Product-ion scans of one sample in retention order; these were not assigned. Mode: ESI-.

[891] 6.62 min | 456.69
126.91 = 999

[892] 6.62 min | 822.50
604.66 = 999
606.66 = 861
605.66 = 550
126.91 = 477
312.84 = 394
603.66 = 377
290.82 = 320
310.84 = 249
608.64 = 175
602.66 = 168
822.50 = 143
311.84 = 132
820.51 = 121
297.15 = 117

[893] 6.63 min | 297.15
297.15 = 999
184.02 = 107

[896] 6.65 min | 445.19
126.90 = 999

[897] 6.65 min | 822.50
604.66 = 999
606.66 = 535
602.66 = 361
605.66 = 338
126.91 = 290
603.66 = 284
290.82 = 278
822.50 = 270
310.84 = 169
312.83 = 155
292.82 = 121
608.65 = 112
820.50 = 85
607.65 = 73

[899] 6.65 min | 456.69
126.91 = 999
160.84 = 917
214.92 = 753
160.85 = 639

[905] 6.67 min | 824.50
606.66 = 999
604.66 = 715
126.91 = 616
605.67 = 348
608.65 = 270
292.81 = 226
822.50 = 206
824.50 = 177
312.83 = 129
290.82 = 128
607.66 = 128
468.93 = 111
311.17 = 102
603.67 = 102

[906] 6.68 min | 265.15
265.15 = 999

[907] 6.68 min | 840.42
540.66 = 999
542.66 = 842
838.42 = 626
840.42 = 428
265.15 = 343
116.93 = 322
297.15 = 279
430.66 = 262
541.67 = 258
758.51 = 241
250.75 = 220
408.75 = 216
266.84 = 182
413.75 = 182

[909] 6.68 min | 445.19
126.90 = 999

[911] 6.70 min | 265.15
265.15 = 999

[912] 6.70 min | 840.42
540.66 = 999
542.66 = 999
538.66 = 622
840.41 = 531
541.66 = 425
265.15 = 388
146.95 = 345
116.93 = 298
409.76 = 223
838.43 = 218
410.75 = 213
539.65 = 202
182.82 = 197
756.51 = 197

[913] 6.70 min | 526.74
126.91 = 999
355.23 = 464

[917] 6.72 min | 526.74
126.91 = 999
238.75 = 740

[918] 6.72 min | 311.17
311.17 = 999

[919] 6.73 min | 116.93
116.93 = 999
100.93 = 656

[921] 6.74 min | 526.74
126.91 = 999
297.16 = 590
159.04 = 420
364.89 = 420

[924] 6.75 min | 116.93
116.93 = 999

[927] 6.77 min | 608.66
126.91 = 999
311.17 = 194

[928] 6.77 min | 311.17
311.17 = 999
188.94 = 148

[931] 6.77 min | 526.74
126.91 = 999
172.85 = 263
203.04 = 243

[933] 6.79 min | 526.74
126.91 = 999
364.89 = 758
160.84 = 580
284.95 = 518
216.83 = 419
282.96 = 419
437.09 = 401
239.93 = 330

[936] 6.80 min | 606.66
103.00 = 999
126.90 = 573
182.83 = 506

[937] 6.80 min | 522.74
311.16 = 999
126.90 = 906
282.96 = 685
158.85 = 558
216.83 = 546

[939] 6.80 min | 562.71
126.91 = 999

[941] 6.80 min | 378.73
143.07 = 999
293.18 = 960
128.15 = 807

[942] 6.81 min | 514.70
242.91 = 999
126.90 = 942
434.84 = 811
181.02 = 698

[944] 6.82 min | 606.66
126.91 = 999

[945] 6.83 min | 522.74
126.91 = 999
362.89 = 505
112.98 = 481
264.94 = 481
364.88 = 470

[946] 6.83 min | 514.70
270.93 = 999
243.92 = 698
214.92 = 674
126.91 = 650
274.94 = 470
390.81 = 470
148.99 = 445

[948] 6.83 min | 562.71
126.91 = 999
239.91 = 739
402.73 = 666
482.05 = 666
230.80 = 565

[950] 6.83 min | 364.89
263.01 = 999

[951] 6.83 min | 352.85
221.16 = 999
188.93 = 833

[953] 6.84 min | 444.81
426.12 = 999

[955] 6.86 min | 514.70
126.91 = 999
241.92 = 786
270.93 = 755
350.85 = 563
265.84 = 521
292.83 = 510
243.92 = 478
244.93 = 478
272.93 = 478
242.91 = 414
160.84 = 404

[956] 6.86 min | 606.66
126.91 = 999

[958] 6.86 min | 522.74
126.90 = 999
311.17 = 676
364.89 = 392
416.89 = 362

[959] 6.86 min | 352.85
221.16 = 999

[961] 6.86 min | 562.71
126.90 = 999
121.03 = 608

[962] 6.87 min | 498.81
336.95 = 999
360.86 = 806
378.88 = 752
126.91 = 709
335.96 = 709
498.82 = 677
131.05 = 569
278.93 = 537
311.17 = 462
376.89 = 451
377.89 = 440
292.96 = 430
279.91 = 408
360.84 = 398

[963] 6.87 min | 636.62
270.84 = 999
126.91 = 839
272.84 = 756
172.85 = 409
252.75 = 336
302.93 = 300
250.75 = 212

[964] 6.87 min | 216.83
172.84 = 999

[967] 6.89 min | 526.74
364.88 = 999
172.84 = 874
172.83 = 853
292.84 = 833
366.88 = 770

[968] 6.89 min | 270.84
269.21 = 999

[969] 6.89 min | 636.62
270.84 = 999
272.84 = 710
252.75 = 547
268.84 = 295
126.91 = 277
172.84 = 249
271.84 = 148
311.93 = 117

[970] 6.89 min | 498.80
280.93 = 999
416.88 = 639
418.88 = 639
498.79 = 432
334.96 = 414
417.89 = 414
376.87 = 378
378.89 = 378
290.97 = 360
498.81 = 351
293.97 = 342
308.96 = 342
183.77 = 333

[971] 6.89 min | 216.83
172.85 = 999
126.90 = 623

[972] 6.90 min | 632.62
268.84 = 999
270.85 = 728
250.75 = 413
422.46 = 355
126.91 = 333
221.01 = 304
116.93 = 216
312.93 = 194
233.01 = 168
248.75 = 165
298.89 = 143
300.93 = 139
170.85 = 135
182.83 = 135

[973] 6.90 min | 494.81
334.95 = 999
414.88 = 897
278.93 = 679
311.16 = 577
250.95 = 500
156.03 = 487

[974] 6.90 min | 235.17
235.17 = 999
235.15 = 392

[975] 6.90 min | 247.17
188.94 = 999

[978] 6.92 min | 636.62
270.85 = 999
272.84 = 955
268.85 = 900
126.91 = 797
252.75 = 743
394.85 = 295
218.83 = 251
214.84 = 246
444.73 = 246
112.01 = 187
193.02 = 187
250.76 = 182
269.84 = 182

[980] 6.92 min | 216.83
172.85 = 999
172.84 = 715

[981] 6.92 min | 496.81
334.96 = 999
416.88 = 870
126.91 = 838
376.89 = 838
296.96 = 806
280.93 = 725
313.17 = 677
414.89 = 677
306.95 = 628

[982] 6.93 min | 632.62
270.84 = 999
250.75 = 694
268.85 = 529
126.91 = 388
300.93 = 341
172.84 = 329
252.75 = 276
248.76 = 270
188.92 = 241
630.70 = 241

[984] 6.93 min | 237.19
237.19 = 999
106.04 = 333
156.94 = 320
137.02 = 270
138.03 = 232

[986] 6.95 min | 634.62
270.84 = 999
126.90 = 571
172.84 = 299
268.84 = 232
300.93 = 192
250.76 = 188

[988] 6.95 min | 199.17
199.17 = 999

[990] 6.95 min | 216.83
172.84 = 999
121.07 = 396

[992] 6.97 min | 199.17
199.17 = 999
181.16 = 32
199.10 = 24

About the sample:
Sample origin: Asparagopsis taxiformis
Mass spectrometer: Bruker timsTOF
Study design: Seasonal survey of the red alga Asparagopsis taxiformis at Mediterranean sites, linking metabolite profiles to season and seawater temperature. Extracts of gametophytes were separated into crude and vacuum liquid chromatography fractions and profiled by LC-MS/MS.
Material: gametophyte thalli
Time: Summer
Sampling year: 2022
Sample: sample source: sample
Project: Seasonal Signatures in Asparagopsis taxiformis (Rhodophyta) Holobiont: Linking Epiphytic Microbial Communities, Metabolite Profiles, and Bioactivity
